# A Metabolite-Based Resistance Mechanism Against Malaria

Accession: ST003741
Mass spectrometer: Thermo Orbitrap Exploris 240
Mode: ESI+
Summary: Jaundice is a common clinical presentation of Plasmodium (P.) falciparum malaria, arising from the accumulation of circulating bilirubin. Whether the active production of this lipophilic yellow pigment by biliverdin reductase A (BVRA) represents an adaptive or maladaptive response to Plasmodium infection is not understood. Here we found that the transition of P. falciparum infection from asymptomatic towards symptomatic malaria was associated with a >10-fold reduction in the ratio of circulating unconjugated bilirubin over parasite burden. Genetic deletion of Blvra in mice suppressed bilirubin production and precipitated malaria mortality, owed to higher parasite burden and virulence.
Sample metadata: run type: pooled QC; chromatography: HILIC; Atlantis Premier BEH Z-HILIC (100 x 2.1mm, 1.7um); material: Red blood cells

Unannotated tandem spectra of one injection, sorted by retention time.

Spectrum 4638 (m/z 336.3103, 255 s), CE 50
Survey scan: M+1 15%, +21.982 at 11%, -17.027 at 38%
BEGIN PEAKS
> 56.9986;935
> 228.7980;823
> 315.3723;999
END PEAKS

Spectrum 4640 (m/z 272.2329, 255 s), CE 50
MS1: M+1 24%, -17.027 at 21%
BEGIN PEAKS
> 52.6809;843
> 59.6312;982
> 75.1350;926
> 100.5906;788
> 105.6518;775
> 107.7189;857
> 118.0275;819
> 145.5643;999
> 193.8255;933
END PEAKS

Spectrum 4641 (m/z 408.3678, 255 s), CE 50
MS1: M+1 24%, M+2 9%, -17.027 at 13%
BEGIN PEAKS
> 78.0500;868
> 185.8366;792
> 381.1416;749
> 399.3791;999
END PEAKS

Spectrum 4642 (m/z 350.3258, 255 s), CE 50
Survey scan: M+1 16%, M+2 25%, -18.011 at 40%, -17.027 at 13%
BEGIN PEAKS
> 80.4678;878
> 97.8102;850
> 137.8615;999
> 143.3416;872
> 335.6732;921
END PEAKS

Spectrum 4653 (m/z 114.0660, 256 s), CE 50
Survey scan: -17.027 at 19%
BEGIN PEAKS
> 44.0494;719
> 50.0348;123
> 114.0660;999
END PEAKS

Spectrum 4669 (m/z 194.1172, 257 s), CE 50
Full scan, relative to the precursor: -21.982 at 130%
BEGIN PEAKS
> 58.0651;270
> 60.9924;152
> 107.0492;176
> 135.0441;999
> 194.1175;619
END PEAKS

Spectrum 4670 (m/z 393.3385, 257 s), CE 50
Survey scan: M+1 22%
BEGIN PEAKS
> 58.5884;117
> 102.7755;128
> 105.3309;130
> 250.1590;136
> 322.2516;999
END PEAKS

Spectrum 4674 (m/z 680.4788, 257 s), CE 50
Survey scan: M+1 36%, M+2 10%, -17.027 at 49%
BEGIN PEAKS
> 83.6105;863
> 88.9710;842
> 134.8022;863
> 138.4894;736
> 392.3574;999
END PEAKS

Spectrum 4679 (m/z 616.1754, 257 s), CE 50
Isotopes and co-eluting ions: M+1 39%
BEGIN PEAKS
> 467.0919;24
> 468.1027;50
> 469.1079;23
> 481.1101;29
> 482.1175;75
> 483.1270;139
> 484.1339;17
> 496.1317;36
> 497.1418;474
> 498.1497;782
> 557.1631;715
> 557.2770;22
> 616.1760;999
END PEAKS

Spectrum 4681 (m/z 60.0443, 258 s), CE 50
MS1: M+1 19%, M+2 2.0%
BEGIN PEAKS
> 42.0338;14
> 43.0178;367
> 60.0443;999
END PEAKS

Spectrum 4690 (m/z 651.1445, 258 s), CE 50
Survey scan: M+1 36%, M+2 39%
BEGIN PEAKS
> 69.0145;249
> 95.0660;315
> 102.0088;300
> 141.1197;261
> 171.9259;302
> 367.2581;292
> 382.0277;247
> 482.1194;320
> 483.1281;550
> 494.9392;310
> 497.1431;307
> 498.1512;627
> 542.1406;485
> 557.1614;496
> 615.1697;999
END PEAKS

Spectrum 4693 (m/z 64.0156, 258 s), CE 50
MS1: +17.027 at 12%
BEGIN PEAKS
> 41.3395;940
> 42.0792;801
> 42.9972;792
> 45.4598;801
> 45.5992;814
> 45.8822;897
> 46.2040;765
> 46.4239;871
> 48.5363;777
> 49.9630;798
> 52.0087;705
> 52.1817;816
> 52.3697;999
> 52.8457;800
> 57.1286;779
> 59.2264;810
> 59.3260;901
END PEAKS
